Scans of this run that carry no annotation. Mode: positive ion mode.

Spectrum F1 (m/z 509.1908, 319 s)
[191.0337,32]
[192.0372,24]
[219.0169,27]
[237.0277,35]
[331.1427,121]
[349.1531,459]
[367.1646,48]
[463.1847,1000]
[481.1979,81]
[509.1911,37]

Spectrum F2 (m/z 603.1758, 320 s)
[172.1970,56]
[223.0649,94]
[240.9551,55]
[247.0632,70]
[265.0744,129]
[283.0855,149]
[455.1385,82]
[483.1310,172]
[531.8948,60]
[543.1540,973]
[603.1740,1000]

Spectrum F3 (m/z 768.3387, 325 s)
[55.0036,59]
[75.0764,57]
[97.1021,80]
[180.9843,75]
[201.8156,69]
[203.1068,84]
[215.1061,104]
[229.1204,98]
[243.1375,243]
[299.2006,1000]
[337.7075,150]
[337.7419,131]
[470.2381,96]
[541.1149,99]
[596.9785,105]
[633.2252,77]
[739.8524,93]

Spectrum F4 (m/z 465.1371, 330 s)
[211.0277,144]
[216.0755,199]
[217.0834,172]
[227.0523,52]
[229.0402,24]
[237.0063,46]
[239.0224,80]
[255.0172,211]
[257.0327,105]
[271.0422,82]
[273.0277,87]
[337.0393,28]
[337.7076,31]
[337.7440,41]
[355.0493,147]
[373.0593,165]
[379.1346,114]
[383.0421,95]
[401.0546,98]
[403.1364,23]
[421.1467,624]
[465.1367,1000]

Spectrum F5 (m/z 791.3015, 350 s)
[173.0123,30]
[219.0186,28]
[237.0283,25]
[329.1265,194]
[347.1375,1000]
[370.1522,34]
[371.1371,196]
[389.1475,591]
[412.1629,37]
[415.1274,108]
[431.1559,73]
[433.1362,51]
[661.3023,21]

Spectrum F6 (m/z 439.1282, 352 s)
[158.9963,46]
[173.0120,51]
[177.0072,80]
[191.0222,53]
[219.0177,79]
[232.8600,40]
[271.0424,99]
[280.9850,46]
[353.1257,128]
[371.1379,1000]
[389.1480,129]
[395.1362,72]
[413.1448,198]
[436.0620,39]

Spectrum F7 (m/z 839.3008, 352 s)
[93.0706,31]
[98.9763,35]
[173.9725,31]
[201.0078,34]
[219.0191,52]
[261.0299,38]
[289.2920,28]
[334.6669,31]
[353.1268,165]
[371.1376,937]
[389.1487,149]
[394.1549,40]
[395.1372,362]
[413.1474,1000]
[436.1684,53]
[439.1292,378]
[455.1602,96]
[457.1357,130]
[613.4842,53]
[709.3159,44]
[727.6741,35]
[751.3133,41]

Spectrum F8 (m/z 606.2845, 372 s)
[95.9129,53]
[100.9670,63]
[106.9560,57]
[130.0499,127]
[149.0372,63]
[162.0214,85]
[177.0326,1000]
[179.0348,76]
[179.0480,400]
[201.9699,64]
[231.0436,64]
[233.0583,72]
[288.0656,107]
[295.1023,59]
[299.1995,123]
[306.0755,141]
[308.0908,302]
[337.6985,77]
[337.7330,90]
[539.5958,70]
[587.7781,75]
[588.2451,84]

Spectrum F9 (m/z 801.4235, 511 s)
[102.0878,36]
[144.0982,39]
[165.0173,42]
[184.0730,40]
[225.2771,34]
[269.9285,46]
[281.1771,37]
[303.1031,51]
[305.1195,1000]
[306.1230,40]
[317.1661,45]
[333.1510,706]
[361.1467,56]
[379.1528,76]
[495.8416,41]
[523.2003,127]
[794.5842,51]

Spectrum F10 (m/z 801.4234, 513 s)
[72.9374,66]
[92.9663,47]
[184.0725,48]
[273.8634,47]
[305.1198,1000]
[306.1235,67]
[328.0125,48]
[333.1507,713]
[337.9122,47]
[337.9460,92]
[337.9809,73]
[361.1438,75]
[379.1575,99]
[523.1993,156]
[568.4410,51]
[620.9256,56]

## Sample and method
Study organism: Viridiplantae
Instrument: Orbitrap Fusion
Setting: botanical garden, adult live plants
Material: leaf
Title: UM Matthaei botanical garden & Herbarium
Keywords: Plant peptides
